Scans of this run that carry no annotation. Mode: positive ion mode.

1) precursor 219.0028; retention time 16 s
strong (>30%): 82.9354 85.0209 90.9668 104.0950 144.0872 160.0169 162.0309
medium (5-30%): 80.9414 112.9944 132.9674 134.9289 150.9149 150.9643 161.0017 162.1338 174.0067 177.0453 203.0106

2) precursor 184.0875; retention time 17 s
strong (>30%): 125.0176 137.0744 184.0861
medium (5-30%): 113.0507 119.0468 126.0156 126.0449 127.0330 136.0688 143.0256 143.1145 155.0851 159.9619 166.0590 168.0957
weak (<5%): 90.9643 136.0457 165.0494

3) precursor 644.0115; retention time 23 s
strong (>30%): 644.0085
medium (5-30%): 164.9216 176.0651 177.0215 177.0672 180.8982 194.0195 203.0519 212.9949 221.0257 222.8808 226.0451
weak (<5%): 234.9772 257.9823 338.0447 388.9621 461.9643 529.0222

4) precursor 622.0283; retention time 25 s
strong (>30%): 622.0259
medium (5-30%): 203.0488 540.0060
weak (<5%): 135.0023 149.0157 154.9714 176.0634 228.9060 247.9311 249.0630 274.9267 288.9273 289.9417 331.9569 338.9193 351.9516 475.9847 558.0226

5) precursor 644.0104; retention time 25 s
strong (>30%): 203.0529 644.0110
medium (5-30%): 135.0045 149.0184 164.9197 176.0644 194.0237 204.0600 226.0452 249.0694 418.8906 467.8684
weak (<5%): 300.0359 338.1151 343.8531 361.0609 394.0609 398.0917

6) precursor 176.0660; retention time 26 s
strong (>30%): 176.0651
medium (5-30%): 97.0672 100.9929 104.1061 111.0064 115.9521 116.0734 116.9935 132.0244 133.9292 158.0947
weak (<5%): 84.0789 95.0139 115.0354 141.9390

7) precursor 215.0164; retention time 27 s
strong (>30%): 215.0179
medium (5-30%): 84.9614 86.0969 88.0744 90.9739 113.0194 116.0717 125.9880 127.0405 130.9644 132.0977 141.1214 143.9862 149.9337 154.0854 170.1172 174.9889 187.0288

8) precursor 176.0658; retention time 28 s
strong (>30%): 176.0656
medium (5-30%): 83.0231 83.0856 88.0425 114.9366 116.0692 130.0941 133.9247 139.0055 147.0004 147.0333 159.0777 165.0350
weak (<5%): 92.8965

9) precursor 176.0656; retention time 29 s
strong (>30%): 176.0667
medium (5-30%): 76.0739 84.9586 117.9868 120.0645 128.9842 129.0197
weak (<5%): 100.9899 102.9715 115.0020 116.0685 132.9534 133.0223 133.9300

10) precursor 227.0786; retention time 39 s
strong (>30%): 120.0808 166.0881 186.9587 227.0770
medium (5-30%): 83.0203 91.0313 109.1024 114.0538 114.9532 121.9003 122.0533 129.1066 132.0939 159.9642 167.0867 176.9686 182.0585 210.0478

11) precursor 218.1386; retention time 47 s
strong (>30%): 85.0276 159.0645 191.0314 218.1399
medium (5-30%): 84.9609 100.0737 100.9308 118.0867 128.9953 129.0257 131.9185 132.1008 144.0061 158.9771 159.9760 172.9748 194.0045 200.0113

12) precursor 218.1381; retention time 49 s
strong (>30%): 84.9603 85.0274 218.1403
medium (5-30%): 80.8786 86.9514 99.0525 113.0576 118.9424 125.9837 129.0242 134.9886 139.0045 141.9536 144.1001 152.9563 159.0604 162.0143 166.9938

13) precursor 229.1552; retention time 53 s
strong (>30%): 229.1566
medium (5-30%): 112.9847 113.0574 113.9615 114.0530 128.9522 131.9752 149.0947 159.9672 161.0085 165.0366 168.0583 168.0938 181.0366 185.9862 206.8950 211.9439 212.9467

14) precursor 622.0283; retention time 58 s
strong (>30%): 622.0316
medium (5-30%): 540.0051
weak (<5%): 225.9297 227.9276 229.9213 248.9198 254.9312 269.9334 274.9293 287.9459 290.9241 311.9514 331.9524 353.9509 393.9702 475.9919 477.9866 558.0094

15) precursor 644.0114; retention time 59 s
strong (>30%): 644.0098
medium (5-30%): 123.0607 148.9862 164.9202 198.0575 227.9202 305.9926 332.9870 355.1013 388.1759 396.9783 446.0786 462.1558 465.0247 521.9567 541.1071 546.4539 613.0801

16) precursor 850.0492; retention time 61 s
strong (>30%): 807.9920
medium (5-30%): 134.0184 203.0519 221.9525 236.9534 238.9548 249.0629 268.9751 315.9323 343.9337 349.9603 403.9207 452.0519 635.4780 656.0956 808.9727 842.9671 850.0475

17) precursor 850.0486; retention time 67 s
strong (>30%): 808.0064
medium (5-30%): 206.9203 240.0487 245.9325 270.9366 300.0353 320.9307 463.4932 489.2359 505.8778 543.0461 630.1500 668.9689 683.0197 695.0040 741.0731 809.0060 850.0514

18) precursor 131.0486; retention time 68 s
strong (>30%): 84.9598 86.0957 103.0553
medium (5-30%): 102.9715 105.0332

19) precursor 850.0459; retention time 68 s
strong (>30%): 808.0087
medium (5-30%): 120.0795 164.9253 175.0325 188.0681 352.7967 395.0043 440.0066 444.9529 506.9434 510.9436 543.9658 627.1113 642.4275 675.9867 685.9818 693.9783 809.0148

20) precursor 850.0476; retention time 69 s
strong (>30%): 203.0542 227.0751 807.9921 809.0307 850.0430
medium (5-30%): 126.0527 133.9811 228.9117 273.0041 299.9250 384.9131 391.9367 442.8676 503.0348 563.9678 602.8634 807.6628 846.9676

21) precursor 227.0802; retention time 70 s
strong (>30%): 120.0802 166.0867
medium (5-30%): 146.9739 167.0908 181.0406 187.0059 191.1394
weak (<5%): 107.0440 111.0776 131.0468 132.0517 149.0482 159.0364 161.0945 162.9717 166.0608 167.0734 208.0951

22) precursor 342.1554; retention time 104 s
strong (>30%): 110.0712 342.1593
medium (5-30%): 138.0636 188.0757 280.1224 296.1637 314.3784 324.1406 327.1525
weak (<5%): 83.0637 86.9396 107.0876 156.0756 173.0965 185.1331 230.0760 303.0553 318.0583

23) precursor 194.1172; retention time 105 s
strong (>30%): 194.1198
medium (5-30%): 84.9624 97.9675 100.9902 118.9337 121.0242 123.0121 135.0412 138.0641 142.0413 146.9323 147.0615 148.9945 149.0209 151.9628 155.0011 156.1089 174.9909

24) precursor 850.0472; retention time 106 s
strong (>30%): 808.0049
medium (5-30%): 80.9474 175.0351 187.0128 203.0475 257.9801 297.8271 320.9414 393.8746 434.7985 460.9810 474.0536 549.0836 563.9523 678.9150 761.0784 790.9614 850.0463

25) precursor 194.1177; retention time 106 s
strong (>30%): 135.0423 194.1195
medium (5-30%): 81.0334 83.0827 84.9602 89.0581 100.9906 120.0449 120.9381 121.0282 132.0712 136.0414 149.0192 164.9868 171.9462 174.9884 176.0837 178.1143

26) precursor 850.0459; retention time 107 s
strong (>30%): 808.0055 808.9945
medium (5-30%): 138.0542 205.1039 227.0900 249.0658 250.1158 279.9169 317.9397 471.0366 565.5008 625.1136 648.4718 655.9883 701.1409 704.8519 812.8807 836.8878

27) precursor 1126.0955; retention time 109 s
strong (>30%): 146.0600 188.0697 205.0965
medium (5-30%): 118.0660 159.0906 189.0740 203.0535 205.0642 206.0764 206.1011 227.0825 257.9802 789.9918 921.7863 921.9471 922.0110 923.0391 943.9883

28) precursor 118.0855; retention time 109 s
strong (>30%): 118.0867
medium (5-30%): 91.0531 94.0143 112.8697
weak (<5%): 77.0007 103.0523

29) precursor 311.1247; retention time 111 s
strong (>30%): 123.0432 131.0503 136.0760 165.0561 182.0801 311.1281
medium (5-30%): 81.0706 84.0459 84.9601 97.0272 102.0512 119.0504 130.0514 189.1193 193.1065 215.0455 248.0923 300.1219

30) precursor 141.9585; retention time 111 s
strong (>30%): 97.9701 113.9635 115.0533 125.0581
medium (5-30%): 77.0367 88.9206 115.9791 125.0933 126.0953 130.0259 131.9697 136.9471

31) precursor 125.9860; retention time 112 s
strong (>30%): 84.9590
medium (5-30%): 79.0199 110.9748

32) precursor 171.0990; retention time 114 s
strong (>30%): 171.0980
medium (5-30%): 84.0802 84.9607 90.9024 93.0709 105.0050 113.9599 123.0263 128.0459 128.9814 129.9979 131.0289 135.0436 144.0377 148.0337 149.0368 154.0909 156.0196

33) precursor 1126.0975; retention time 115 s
strong (>30%): 188.0709 205.0967
medium (5-30%): 144.0778 146.0601 159.0929 175.0357 189.0727 203.0523 206.0953 677.9978 922.0139 923.0183
weak (<5%): 98.9612 207.1126 237.0879 249.0605 596.1318 794.8305

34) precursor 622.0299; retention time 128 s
strong (>30%): 622.0302
medium (5-30%): 188.0706 205.0925 245.9389 274.9312 477.9893
weak (<5%): 227.9245 228.9083 229.9202 246.9266 291.9449 311.9467 333.9441 351.9594 393.9782 475.9938 539.9977 558.0164

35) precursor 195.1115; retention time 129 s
strong (>30%): 195.1141
medium (5-30%): 98.0602 109.9598 125.0434 135.0426 153.0558 176.0823
weak (<5%): 84.9586 106.9934 111.1125 135.0783 137.0617 139.1274 140.0483 166.9827 170.9441 174.0153 182.0401

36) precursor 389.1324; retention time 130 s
strong (>30%): 188.0723 207.1089 389.1360
medium (5-30%): 130.0574 131.0612 167.0321 181.0699 185.1152 185.1340 205.0629 205.0888 214.9959 223.0338 241.9587 254.9213 263.0499 293.0821 377.1706

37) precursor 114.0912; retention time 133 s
strong (>30%): 114.0899
medium (5-30%): 100.9397

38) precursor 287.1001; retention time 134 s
strong (>30%): 287.1041
medium (5-30%): 83.0494 102.0568 110.1059 123.0506 127.0898 145.0002 145.0905 172.9901 184.0674 187.0916 189.0184 211.0519 229.2130 232.9745 243.2088 245.0281 259.0490

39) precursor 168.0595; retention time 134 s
strong (>30%): 84.9590
medium (5-30%): 98.0337 108.0889 109.0668 125.0931 125.9893 126.9675 128.9830 134.0241 147.0483 149.0254 165.0608 166.0381
weak (<5%): 137.0259

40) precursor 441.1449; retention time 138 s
strong (>30%): 441.1479
medium (5-30%): 91.0406 110.0726 124.0858 204.0464 220.0672 221.1450 227.0218 239.0537 269.1216 284.2644 303.1801 316.1877 319.9692 377.9326 389.9860 394.6853 429.7433

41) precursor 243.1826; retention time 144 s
strong (>30%): 102.0906 130.0502 243.1842
medium (5-30%): 82.0738 85.0290 86.0975 124.0544 128.9515 139.0721 159.9728 160.9718 180.0716 197.1298 199.0691 203.0400 209.1569 221.0105 224.1102

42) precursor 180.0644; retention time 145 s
strong (>30%): 105.0335
medium (5-30%): 77.0388 124.0524 135.0439 136.0371 137.0149 139.9609 144.0342 150.0420 156.0484 157.9785 162.0572 165.0519 166.9739 168.0594 169.0260 174.0575 180.0623

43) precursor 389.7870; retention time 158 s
strong (>30%): 110.0710 195.0861
medium (5-30%): 84.0417 88.0381 113.0697 114.0922 144.9936 178.0606 181.0199 200.1200 239.9942 245.1937 280.9950 344.0282 346.7588 374.3794 382.7782 383.1767

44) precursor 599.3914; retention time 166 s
strong (>30%): 216.1256 599.3892
medium (5-30%): 129.1020 153.0204 176.0924 184.1658 251.0863 314.9385 375.2096 442.0264 447.9067 469.0692 473.0099 530.3302 534.9160 548.9464 592.6378 597.1572

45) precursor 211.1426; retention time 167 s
strong (>30%): 211.1443
medium (5-30%): 85.0664 86.0971 120.0876 143.9954 145.0294 147.1180 151.0333 151.1139 152.0762 154.1409 160.9936 162.0094 166.0528 166.1231 170.0221 186.0118 194.0483

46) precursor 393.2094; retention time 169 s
strong (>30%): 84.0439 84.9593 110.0707 125.0723 147.0747 177.0912 192.0816 195.0970 223.1389 232.1552 251.0783 295.0332 295.1967 309.1349 327.0721 333.2002 351.1082 361.6521

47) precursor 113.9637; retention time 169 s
strong (>30%): 113.9636
medium (5-30%): 90.9493 95.0833

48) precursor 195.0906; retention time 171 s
strong (>30%): 195.0898
medium (5-30%): 83.0869 98.9837 107.0508 107.0878 113.9665 124.0874 133.0800 135.0251 135.0383 139.0635 145.0156 148.0359 167.0568 168.1062 173.0803 179.0121 180.9782

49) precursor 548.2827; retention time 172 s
strong (>30%): 301.0739 526.9900 548.2855
medium (5-30%): 102.0904 147.1089 153.1483 181.0836 201.1186 246.0541 256.1472 269.1425 271.1082 337.0818 357.2288 386.0286 401.2150 417.1655 442.1598

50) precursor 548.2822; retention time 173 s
strong (>30%): 548.2776
medium (5-30%): 155.0802 166.0949 229.1208 267.1337 269.1393 284.0325 301.0727 331.0735 337.1557 341.1112 344.1517 353.1215 365.1282 464.2341 478.2569 504.2946 521.5013

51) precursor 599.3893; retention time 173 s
strong (>30%): 599.3891
medium (5-30%): 81.0702 83.0214 90.0224 102.0891 144.0678 167.0860 182.1145 208.0490 216.1241 217.1255 279.0954 301.0741 311.0820 318.2039 323.1454 447.2575 455.4597

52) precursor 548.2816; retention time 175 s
strong (>30%): 548.2816
medium (5-30%): 136.9565 166.1003 177.1132 209.1219 228.9335 260.9829 273.1245 288.1982 378.9295 389.0587 405.0150 498.4966 500.8834 504.3000 525.9813 526.4802 544.9644

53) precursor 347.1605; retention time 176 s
strong (>30%): 99.0462 110.0692 121.0616 126.9707 130.0510 143.0927 149.0790 154.9335 184.0608 207.8645 250.1583 262.0912 273.1288 283.0348 286.1033 315.1353 339.1236 343.1793

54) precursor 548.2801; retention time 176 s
strong (>30%): 548.2836
medium (5-30%): 150.0576 228.0938 235.0281 249.0979 271.1139 325.1449 329.0227 337.1976 339.2211 375.1460 452.2822 504.2953 507.4175 507.9965 521.2475 527.0015 537.2559

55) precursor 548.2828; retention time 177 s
strong (>30%): 548.2809
medium (5-30%): 141.1025 181.0995 183.1211 184.0854 186.1000 198.0849 201.1239 212.9129 220.1072 223.1184 228.9047 294.1945 297.9815 357.2312 487.0322 531.5117 546.0576

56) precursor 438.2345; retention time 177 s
strong (>30%): 110.0700 136.0855 220.1051 235.1536 263.1537 394.2461
medium (5-30%): 98.0947 138.0957 162.1350 195.1088 228.1212 236.1501 267.1853 339.2339 348.1361 357.1642 374.3725 395.2544

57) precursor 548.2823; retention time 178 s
strong (>30%): 548.2814
medium (5-30%): 110.0697 129.1020 152.0854 181.0998 183.1227 201.1254 223.1183 239.1117 256.1469 288.1377 294.1832 297.1936 401.2119 470.7361 519.0183 526.9911 542.8816

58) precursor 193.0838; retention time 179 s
strong (>30%): 100.9911 128.9846 135.0439 138.0653 146.0243 164.0511 193.0875
medium (5-30%): 97.0647 108.9873 123.9179 142.0302 152.0460 167.9968

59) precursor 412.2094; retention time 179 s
strong (>30%): 184.0738 412.2132
medium (5-30%): 86.0942 104.1081 112.9208 120.0796 123.1198 129.1032 133.0571 145.8500 222.1190 225.0497 269.1378 328.8715 353.0789 385.1557 391.2747 400.6906

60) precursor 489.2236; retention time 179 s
strong (>30%): 110.0721 286.1413 489.2270
medium (5-30%): 177.0338 257.1409 267.9772 271.0577 277.1529 285.1442 314.1150 319.1632 325.0132 359.0345 398.9865 411.9634 415.9595 426.1335 486.9885

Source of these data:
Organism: Homo sapiens
Acquired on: maXis 4G
Preparation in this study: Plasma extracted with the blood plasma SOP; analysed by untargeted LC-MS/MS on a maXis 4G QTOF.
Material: blood plasma
Clinical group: healthy
Data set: Nobel twin study blood plasma
Keywords: blood, serum, twins, NAFLD, Cirrhosis
MassIVE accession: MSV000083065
